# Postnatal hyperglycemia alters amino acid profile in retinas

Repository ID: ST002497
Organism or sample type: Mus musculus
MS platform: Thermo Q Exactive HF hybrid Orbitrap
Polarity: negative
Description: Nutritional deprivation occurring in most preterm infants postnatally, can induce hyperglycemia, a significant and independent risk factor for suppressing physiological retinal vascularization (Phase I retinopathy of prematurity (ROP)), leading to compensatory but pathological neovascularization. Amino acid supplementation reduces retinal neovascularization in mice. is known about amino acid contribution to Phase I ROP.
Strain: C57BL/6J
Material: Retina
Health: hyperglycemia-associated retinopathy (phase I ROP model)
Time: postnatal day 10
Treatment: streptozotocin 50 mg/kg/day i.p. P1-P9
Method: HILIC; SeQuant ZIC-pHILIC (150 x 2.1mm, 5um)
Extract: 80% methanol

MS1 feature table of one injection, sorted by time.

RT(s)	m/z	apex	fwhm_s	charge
160	216.0883	1.3e5	125	-
160	225.1853	1.2e5	12	1
160	225.0887	1.0e5	155	-
160	239.1282	6.6e4	12	-
160	243.0993	6.4e4	93	-
160	199.0728	6.3e4	141	-
160	201.0885	5.4e4	10	-
160	293.2117	5.0e4	16	-
160	233.1541	4.7e4	23	-
160	107.0550	3.5e4	31	-
160	449.1496	3.4e4	18	-
160	241.2167	3.3e4	18	-
160	180.0768	3.3e4	80	-
160	119.0351	3.2e4	44	-
160	197.0572	3.1e4	28	-
160	251.1045	3.1e4	104	-
160	147.0301	2.8e4	52	-
160	264.0998	2.7e4	60	-
160	299.2588	2.6e4	10	-
160	319.2273	2.4e4	21	-
160	148.0698	2.3e4	40	-
160	226.0726	2.3e4	28	-
160	160.0698	2.2e4	42	-
160	238.0840	2.2e4	75	-
160	270.1105	2.1e4	96	-
160	321.2430	1.9e4	12	-
160	278.1155	1.8e4	53	-
160	289.0899	1.7e4	9	-
160	385.1781	1.6e4	9	-
162	319.1546	8.5e4	12	-
162	210.1062	7.9e4	18	-
162	213.1852	7.9e4	14	-
162	295.1546	6.9e4	11	-
162	253.1440	5.1e4	22	-
162	239.1645	4.8e4	12	-
162	271.2276	4.2e4	15	-
162	207.1382	3.0e4	12	-
162	270.2435	2.3e4	18	-
162	269.1391	2.3e4	16	-
162	373.0448	2.1e4	17	-
162	195.1381	2.0e4	10	-
162	389.3019	1.7e4	22	-
162	97.0283	1.6e4	12	-
164	197.1538	1.0e5	12	-
164	220.1461	6.9e4	12	-
164	249.1490	6.2e4	14	-
164	132.8666	5.6e4	27	-
164	321.1703	4.5e4	12	-
164	307.1546	4.2e4	14	-
164	209.1538	3.5e4	16	-
164	215.1645	3.4e4	20	-
164	241.1802	3.0e4	15	-
164	244.1371	2.8e4	12	-
164	279.1962	2.2e4	11	-
164	263.1331	2.2e4	12	-
164	237.1489	2.1e4	12	-
164	243.1960	1.9e4	10	-
164	361.2381	1.9e4	9	-
164	220.1780	1.7e4	22	-
166	121.0283	4.0e4	64	-
166	217.9669	3.6e4	12	-
166	134.8636	2.8e4	40	-
166	293.0839	2.7e4	12	-
166	296.1321	2.5e4	14	-
166	305.1390	2.5e4	10	-
166	325.1655	2.2e4	12	-
166	356.1712	2.2e4	9	-
167	215.9697	1.1e5	12	-
167	110.0428	6.1e4	148	-
167	252.0998	5.7e4	137	-
167	524.2987	4.9e4	19	-
167	568.2683	4.4e4	19	-
167	241.1439	4.3e4	16	-
167	315.2538	3.5e4	12	-
167	291.1235	3.3e4	11	-
167	211.1332	3.3e4	18	-
167	299.0259	3.2e4	12	-
167	207.0879	2.9e4	149	-
167	223.1333	2.7e4	16	-
167	95.0603	2.7e4	95	-
167	206.0674	2.6e4	19	-
167	599.3204	2.6e4	17	-
167	183.1381	2.3e4	14	-
167	423.2204	2.1e4	11	-
167	119.0491	1.9e4	11	-
167	178.0804	1.8e4	119	-
167	313.2381	1.7e4	12	-
167	351.2172	1.7e4	12	-
169	239.1581	1.1e5	14	1
169	230.9962	1.1e5	10	-
169	187.1330	7.8e4	14	-
169	116.9273	5.6e4	22	-
169	213.1423	5.5e4	14	-
169	298.1445	4.6e4	17	-
169	213.1488	3.8e4	17	-
169	196.0242	3.1e4	10	-
169	619.2891	2.9e4	17	-
169	481.3126	2.6e4	18	-
169	464.3142	1.8e4	19	-
169	229.1438	1.8e4	15	-
169	501.2817	1.8e4	15	-
169	315.1964	1.6e4	15	-
170	169.1223	7.1e4	10	-
170	329.1901	4.4e4	13	-
172	187.0616	1.2e5	12	-
172	116.0242	1.2e5	12	-
172	200.0932	1.1e5	137	-
172	227.0707	1.1e5	13	-
172	214.0727	9.1e4	12	-
172	212.0933	9.0e4	137	-
172	185.0824	8.1e4	124	-
172	201.0773	7.9e4	12	-
172	156.0556	5.2e4	12	-
172	155.0352	4.7e4	23	-
172	224.0935	3.9e4	59	-
172	94.0399	3.6e4	124	-
172	159.0301	3.4e4	12	-
172	197.0824	3.2e4	8	-
172	179.0562	3.2e4	29	-
172	115.0290	3.1e4	13	-
172	240.0885	3.1e4	41	-
172	141.0658	2.9e4	160	-
172	257.9670	2.6e4	14	-
172	213.0773	2.4e4	33	-
172	147.0552	2.3e4	17	-
172	253.1202	2.3e4	19	-
172	218.0674	2.0e4	17	-
172	151.0500	1.9e4	30	-
172	188.0818	1.6e4	23	-
174	480.3093	1.1e5	21	-
174	155.1066	7.0e4	11	-
174	500.2782	6.5e4	18	-
174	166.0394	3.5e4	10	-
174	270.1164	3.3e4	10	-
174	436.2828	2.9e4	16	-
174	584.3573	2.6e4	17	-
174	167.0367	2.6e4	8	-
174	277.1077	2.5e4	12	-
174	478.2939	2.4e4	21	-
174	163.1117	2.4e4	16	-
174	133.0114	2.0e4	8	-
174	148.0248	1.9e4	28	-
174	329.2329	1.7e4	14	-
174	582.3418	1.6e4	11	-
176	221.0812	8.9e4	9	-
176	556.3256	5.9e4	18	1
176	256.1006	5.5e4	15	-
176	452.2779	4.5e4	15	-
176	305.1179	4.1e4	14	1
176	153.0177	3.5e4	8	-
176	177.0911	3.3e4	11	-
176	179.0704	3.1e4	11	-
176	285.1816	2.8e4	10	-
176	199.1330	2.5e4	21	-
176	155.0134	2.1e4	10	-
176	311.1858	2.0e4	12	-
176	194.1289	2.0e4	19	-
176	174.0237	1.8e4	8	-
176	379.2335	1.7e4	11	-
176	258.1163	1.6e4	13	-
177	201.1123	4.2e4	18	-
177	226.9938	2.3e4	12	-
177	260.1079	2.0e4	12	-
177	191.1068	1.6e4	10	-
179	173.1172	6.5e4	15	-
179	202.0534	2.2e4	10	-
179	263.0921	1.9e4	8	-
180	156.0589	3.1e4	11	-
180	145.0792	1.7e4	10	-
182	106.0593	8.7e4	10	-
182	198.0696	7.5e4	11	-
182	301.1570	2.8e4	12	-
182	246.0990	1.7e4	28	-
182	138.0184	1.6e4	10	-
182	131.0431	1.6e4	15	-
183	141.0908	4.4e4	12	-
184	170.9842	2.1e4	9	-
184	374.1749	1.9e4	9	-
184	169.1334	1.8e4	11	-
186	242.1754	6.4e4	11	-
186	303.1378	4.7e4	10	-
186	185.1171	4.4e4	25	-
186	173.0742	3.3e4	9	-
186	321.1912	2.8e4	9	-
186	89.0416	1.6e4	11	-
187	171.0950	8.0e4	12	-
187	207.1016	3.6e4	10	-
187	237.1124	2.6e4	11	-
187	195.0288	1.6e4	7	-
188	225.0067	5.5e4	10	-
188	212.0740	2.7e4	12	-
188	119.0350	2.3e4	14	-
188	170.9957	1.8e4	32	-
190	107.0554	2.3e4	6	-
190	225.1123	2.3e4	12	-
191	227.0705	7.9e4	14	-
191	321.0943	3.2e4	7	-
191	246.1129	3.0e4	6	-
191	254.1153	1.5e4	7	-
193	188.0376	8.6e4	8	-
